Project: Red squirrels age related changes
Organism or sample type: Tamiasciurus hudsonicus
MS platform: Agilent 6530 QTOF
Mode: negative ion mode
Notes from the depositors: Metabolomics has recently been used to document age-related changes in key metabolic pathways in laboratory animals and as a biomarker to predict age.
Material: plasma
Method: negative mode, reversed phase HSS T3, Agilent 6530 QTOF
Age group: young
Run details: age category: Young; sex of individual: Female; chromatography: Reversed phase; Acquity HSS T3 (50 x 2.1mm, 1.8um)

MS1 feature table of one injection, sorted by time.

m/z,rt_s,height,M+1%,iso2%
174.871,1442,9.1e2,-,-
478.307,1442,8.8e2,-,-
138.894,1442,3.1e3,-,-
310.929,1442,9.0e2,-,-
914.572,1443,1.0e3,-,-
983.992,1443,8.2e2,-,-
226.978,1443,1.3e3,-,-
836.558,1443,1.2e3,-,-
130.878,1443,1.2e3,-,-
238.933,1443,1.2e3,-,-
482.335,1444,1.2e3,-,-
338.905,1444,1.1e3,-,-
859.534,1444,8.9e2,68,-
493.927,1445,8.8e2,-,-
360.950,1445,8.0e2,-,-
492.362,1445,2.4e3,-,-
848.589,1445,8.7e2,-,-
425.366,1445,8.7e2,-,-
873.516,1446,2.4e3,59,52
877.527,1446,1.6e3,59,-
868.541,1446,1.4e3,-,-
941.502,1446,1.4e3,-,-
215.959,1446,1.3e3,-,-
820.567,1446,1.0e3,58,-
790.522,1446,1.0e3,47,-
943.501,1446,1.0e3,-,-
349.956,1446,8.9e2,-,-
835.524,1446,8.0e2,-,-
782.689,1446,7.9e2,57,-
833.519,1446,2.8e3,-,-
951.528,1446,2.6e3,43,-
858.523,1446,2.0e3,-,-
945.513,1446,1.6e3,55,-
807.527,1446,1.5e3,-,-
349.947,1446,1.2e3,-,-
171.949,1446,1.1e3,-,-
489.287,1446,8.3e2,-,-
653.585,1447,1.4e3,48,-
456.219,1447,1.3e3,-,-
159.978,1447,1.1e3,-,-
772.659,1447,9.4e2,-,-
285.939,1447,8.6e2,-,-
643.557,1447,3.6e3,39,37
113.988,1447,1.1e3,-,-
330.885,1447,9.6e2,-,-
194.925,1448,2.0e3,-,-
184.897,1448,1.7e3,-,-
138.897,1449,2.4e3,-,-
812.548,1449,9.8e2,70,-
132.869,1450,2.7e3,-,-
134.864,1450,2.3e3,-,-
115.921,1450,1.6e3,-,-
863.566,1450,1.1e3,43,-
140.901,1450,9.5e2,-,-
238.930,1450,9.1e2,-,-
127.870,1450,8.9e2,-,-
102.947,1450,2.7e3,-,-
983.751,1451,1.5e3,40,-
918.550,1451,1.4e3,68,-
840.527,1451,1.0e3,-,-
423.226,1451,9.4e2,-,-
481.330,1451,3.1e3,-,-
352.917,1451,2.3e3,-,-
483.329,1451,1.3e3,-,-
338.908,1451,1.3e3,-,-
588.477,1451,8.4e2,-,-
778.517,1452,1.4e3,-,-
334.947,1452,8.6e2,-,-
856.535,1452,1.6e3,-,-
479.224,1452,1.1e3,-,-
493.361,1452,9.7e2,-,-
473.283,1452,8.7e2,-,-
526.261,1453,1.6e3,51,-
657.274,1453,1.4e3,55,-
502.251,1453,1.4e3,-,-
407.315,1453,1.3e3,-,-
468.256,1453,1.0e3,-,-
884.521,1453,2.8e3,-,-
982.747,1453,1.9e3,-,-
952.507,1453,1.8e3,-,-
954.528,1453,1.3e3,55,94
489.268,1453,1.2e3,-,-
609.433,1453,1.1e3,47,59
868.536,1453,1.0e3,55,-
643.267,1453,8.5e2,-,-
644.271,1453,7.9e2,-,-
148.930,1454,1.8e3,-,-
376.926,1454,1.9e3,-,-
159.980,1454,1.2e3,-,-
193.942,1454,1.2e3,-,-
738.513,1454,1.1e3,70,-
171.947,1454,1.1e3,-,-
197.808,1454,9.4e2,-,-
763.549,1455,1.1e3,-,-
774.581,1455,1.7e3,43,-
128.881,1455,1.4e3,-,-
841.565,1455,1.0e3,53,-
232.927,1455,9.6e2,-,-
165.897,1456,1.8e3,-,-
203.885,1456,1.2e3,-,-
403.162,1456,8.4e2,-,-
166.922,1456,8.0e2,-,-
859.523,1456,7.9e2,-,-
255.233,1457,2.0e3,-,-
164.925,1457,1.8e3,-,-
834.524,1457,1.9e3,52,-
393.169,1457,1.7e3,-,-
365.341,1457,1.7e3,-,-
354.916,1458,1.1e3,-,-
310.931,1458,9.1e2,-,-
165.894,1458,1.6e3,-,-
226.976,1458,1.4e3,-,-
844.538,1458,1.2e3,64,-
766.522,1458,1.1e3,59,50
712.637,1458,8.6e2,-,-
777.547,1459,2.1e3,-,-
954.544,1459,9.8e2,-,-
381.259,1459,8.3e2,-,-
817.562,1459,1.8e3,-,-
180.972,1459,1.8e3,-,-
99.926,1459,1.1e3,-,-
142.929,1459,1.0e3,-,-
741.541,1459,8.3e2,-,-
132.937,1460,1.6e3,-,-
338.908,1460,1.3e3,-,-
149.918,1460,9.9e2,-,-
740.542,1460,8.8e2,-,-
739.549,1460,1.2e3,-,-
814.562,1460,1.2e3,59,-
353.918,1460,9.6e2,-,-
104.951,1460,8.7e2,-,-
848.593,1460,8.1e2,-,-
433.230,1461,9.7e2,-,-
104.929,1461,9.2e2,-,-
135.900,1461,8.4e2,-,-
325.341,1461,8.1e2,-,-
138.894,1461,2.7e3,-,-
918.548,1461,1.2e3,66,-
101.024,1461,9.0e2,-,-
134.887,1462,3.3e3,-,-
102.948,1462,2.4e3,-,-
137.896,1462,8.7e2,-,-
761.582,1462,3.2e3,59,21
751.558,1463,1.2e3,-,-
378.921,1463,9.8e2,-,-
545.292,1463,9.3e2,-,-
366.900,1463,8.2e2,-,-
221.905,1463,1.6e3,-,-
132.938,1463,1.6e3,-,-
174.868,1463,1.1e3,-,-
306.916,1463,9.2e2,-,-
599.323,1464,8.7e2,-,-
493.925,1464,8.6e2,-,-
207.923,1464,3.5e3,-,-
698.911,1464,1.9e3,-,-
954.525,1464,1.1e3,-,-
155.865,1464,1.1e3,-,-
344.094,1464,8.7e2,-,-
952.506,1465,2.0e3,-,-
159.981,1465,1.1e3,-,-
334.949,1465,1.1e3,-,-
232.924,1465,1.0e3,-,-
348.949,1465,3.4e3,-,-
884.522,1465,3.1e3,-,-
165.895,1465,2.0e3,-,-
956.516,1465,1.7e3,58,23
219.953,1465,1.6e3,-,-
852.573,1465,1.1e3,70,32
912.508,1465,8.1e2,-,-
170.870,1466,9.5e2,-,-
700.904,1466,8.2e2,-,-
113.081,1467,1.1e3,-,-
700.909,1467,9.0e2,-,-
180.900,1467,8.1e2,-,-
738.508,1467,1.6e3,42,-
159.946,1468,1.7e3,-,-
889.521,1468,1.1e3,46,-
497.333,1468,8.2e2,-,-
134.868,1468,2.2e3,-,-
742.537,1468,1.6e3,49,25
147.926,1468,1.0e3,-,-
103.937,1468,8.6e2,-,-
766.537,1468,8.3e2,43,-
874.495,1469,8.4e2,56,-
862.539,1469,3.7e3,37,-
888.530,1469,2.1e3,-,-
975.517,1469,9.2e2,-,-
190.928,1469,8.4e2,-,-
572.482,1470,1.3e3,45,40
950.490,1470,1.3e3,-,-
873.557,1470,1.0e3,-,-
722.666,1470,8.2e2,53,-
932.518,1470,2.5e3,54,-
179.058,1470,9.4e2,-,-
928.505,1471,2.6e3,62,61
990.481,1471,9.3e2,63,40
409.405,1471,8.6e2,41,-
850.493,1471,8.1e2,-,-
996.491,1472,1.7e3,51,51
201.889,1472,1.5e3,-,-
456.218,1472,1.3e3,-,-
334.947,1472,1.1e3,-,-
203.972,1472,3.4e3,-,-
428.187,1472,2.2e3,35,-
207.837,1472,1.7e3,-,-
215.957,1472,1.3e3,-,-
159.978,1472,1.1e3,-,-
207.923,1473,3.2e3,-,-
205.840,1473,1.9e3,-,-
162.838,1473,1.8e3,-,-
160.842,1473,1.7e3,-,-
352.916,1473,1.7e3,-,-
138.896,1473,1.6e3,-,-
283.263,1473,1.4e3,-,-
221.902,1473,1.3e3,-,-
193.943,1473,1.1e3,-,-
526.298,1473,9.7e2,-,-
353.918,1473,8.4e2,-,-
393.171,1473,8.3e2,-,-
457.224,1473,8.2e2,-,-
988.548,1473,1.7e3,53,-
164.924,1473,1.5e3,-,-
910.534,1473,1.4e3,55,48
184.900,1473,1.2e3,-,-
338.907,1473,1.1e3,-,-
339.198,1473,8.7e2,-,-
842.548,1474,2.9e3,55,42
858.536,1474,1.5e3,56,-
197.806,1474,1.1e3,-,-
978.515,1474,9.5e2,-,-
764.526,1474,1.7e3,-,-
187.941,1474,1.3e3,-,-
487.302,1474,1.2e3,-,-
780.532,1474,9.5e2,36,-
165.898,1475,1.9e3,-,-
203.885,1475,1.1e3,-,-
328.896,1475,9.1e2,-,-
976.509,1476,1.2e3,50,-
954.524,1477,2.5e3,71,55
914.524,1477,1.7e3,59,33
85.947,1477,9.8e2,-,-
958.534,1477,2.8e3,45,18
808.512,1478,9.0e2,52,-
889.550,1478,1.1e3,-,-
233.028,1478,8.3e2,-,-
148.932,1479,1.3e3,-,-
232.927,1479,9.1e2,-,-
204.974,1479,8.0e2,-,-
171.947,1479,1.6e3,-,-
473.401,1479,1.5e3,26,-
330.886,1479,1.1e3,-,-
209.921,1480,1.1e3,-,-
384.937,1480,7.9e2,-,-
765.563,1480,2.1e3,-,-
767.567,1480,8.3e2,-,-
843.583,1481,3.6e3,44,21
134.865,1481,2.0e3,-,-
360.950,1481,1.1e3,-,-
901.530,1481,1.1e3,61,-
911.570,1481,1.7e3,60,-
929.536,1482,8.6e2,-,-
526.272,1483,8.0e2,-,-
162.839,1483,2.9e3,-,-
160.842,1483,2.7e3,-,-
554.257,1483,1.2e3,-,-
164.836,1483,1.2e3,-,-
433.218,1483,1.1e3,36,-
803.552,1483,1.1e3,-,-
543.256,1483,9.0e2,-,-
545.278,1483,8.6e2,-,-
311.170,1483,8.3e2,-,-
411.239,1483,8.1e2,-,-
421.227,1484,3.8e3,29,-
487.291,1484,3.2e3,29,26
132.939,1484,3.2e3,-,-
98.939,1484,3.1e3,-,-
110.976,1484,3.1e3,-,-
552.268,1484,2.9e3,36,-
566.248,1484,2.8e3,41,47
550.187,1484,2.5e3,33,-
153.869,1484,2.1e3,-,-
899.568,1484,2.0e3,-,-
170.870,1484,2.0e3,-,-
337.203,1484,1.9e3,-,-
906.596,1484,1.9e3,-,-
560.214,1484,1.5e3,35,-
172.868,1484,1.5e3,-,-
544.234,1484,1.4e3,-,-
512.281,1484,1.3e3,-,-
858.525,1484,1.2e3,-,-
217.033,1484,1.1e3,-,-
581.373,1484,1.1e3,-,-
523.265,1484,1.1e3,-,-
574.496,1484,1.1e3,-,-
126.882,1484,8.2e2,-,-
530.270,1484,3.8e3,48,33
215.032,1484,2.8e3,-,-
840.575,1484,2.6e3,51,-
102.944,1484,2.5e3,-,-
542.243,1484,2.2e3,-,-
908.581,1484,2.0e3,56,-
339.201,1484,1.9e3,-,-
393.171,1484,1.7e3,21,-
115.921,1484,1.5e3,-,-
211.918,1484,1.5e3,-,-
179.056,1484,1.4e3,-,-
834.536,1484,1.4e3,-,-
863.558,1484,1.3e3,-,-
142.930,1484,1.2e3,-,-
831.574,1484,1.0e3,-,-
742.536,1484,9.6e2,52,-
128.879,1484,9.3e2,-,-
738.504,1484,9.2e2,47,-
520.244,1484,9.1e2,-,-
722.512,1484,8.7e2,-,-
384.934,1484,8.5e2,-,-
180.898,1485,8.4e2,-,-
846.548,1485,3.7e3,45,-
768.534,1485,1.9e3,63,53
914.536,1485,1.7e3,59,24
836.522,1485,1.1e3,55,-
982.524,1486,8.9e2,54,-
904.510,1486,8.5e2,46,-
203.883,1486,8.7e2,-,-
155.866,1487,1.3e3,-,-
806.550,1488,3.0e3,54,59
493.926,1488,8.3e2,49,-
902.522,1488,8.0e2,50,-
946.537,1488,7.9e2,-,-
952.550,1488,2.8e3,68,-
874.537,1488,1.8e3,49,61
942.525,1488,1.1e3,72,71
354.918,1488,1.1e3,-,-
366.903,1489,8.4e2,-,-
354.912,1489,7.9e2,-,-
854.592,1489,3.6e3,54,23
221.903,1489,1.4e3,-,-
338.907,1489,1.3e3,-,-
195.812,1489,8.8e2,-,-
102.947,1490,2.3e3,-,-
207.836,1490,2.0e3,-,-
184.898,1490,1.4e3,-,-
193.942,1490,1.1e3,-,-
170.942,1490,8.3e2,-,-
120.910,1490,8.0e2,-,-
138.895,1490,2.2e3,-,-
164.925,1490,1.7e3,-,-
830.583,1490,1.2e3,-,-
197.807,1490,1.2e3,-,-
352.918,1491,2.0e3,-,-
182.900,1491,1.5e3,-,-
812.582,1491,1.5e3,50,27
478.307,1491,1.4e3,-,-
844.564,1491,1.0e3,62,-
174.870,1491,9.5e2,-,-
205.840,1491,2.3e3,-,-
922.579,1491,1.4e3,-,-
171.949,1491,1.2e3,-,-
350.932,1491,8.6e2,-,-
184.901,1491,8.5e2,-,-
207.922,1492,2.8e3,22,47
148.929,1492,1.5e3,-,-
219.954,1492,1.3e3,-,-
209.834,1492,8.6e2,-,-
203.972,1492,3.1e3,-,-
376.927,1492,1.8e3,-,-
801.613,1492,1.4e3,-,-
232.927,1492,1.0e3,-,-
992.496,1493,1.0e3,-,-
421.229,1493,8.0e2,-,-
931.530,1493,1.4e3,-,-
171.946,1493,1.4e3,-,-
953.529,1493,1.0e3,-,-
808.583,1493,8.1e2,-,-
934.534,1494,2.6e3,-,-
788.581,1494,1.7e3,55,-
958.517,1494,1.1e3,61,-
797.549,1494,3.3e3,29,-
952.508,1494,1.1e3,-,-
221.947,1494,7.9e2,-,-
744.555,1495,9.2e2,57,-
716.524,1495,1.5e3,52,-
496.285,1495,1.4e3,-,-
891.522,1495,1.4e3,49,-
789.580,1495,9.9e2,-,-
435.345,1495,9.1e2,-,-
890.525,1496,2.4e3,58,29
942.553,1496,1.3e3,-,-
876.515,1496,1.1e3,-,-
954.516,1496,8.2e2,60,-
924.514,1496,8.0e2,84,-
998.511,1497,1.4e3,61,-
932.523,1497,1.4e3,51,-
935.536,1497,1.3e3,-,-
159.978,1497,1.1e3,-,-
554.289,1497,8.3e2,-,-
515.291,1497,8.1e2,-,-
930.524,1497,2.6e3,-,-
215.957,1497,1.3e3,-,-
330.888,1497,9.9e2,-,-
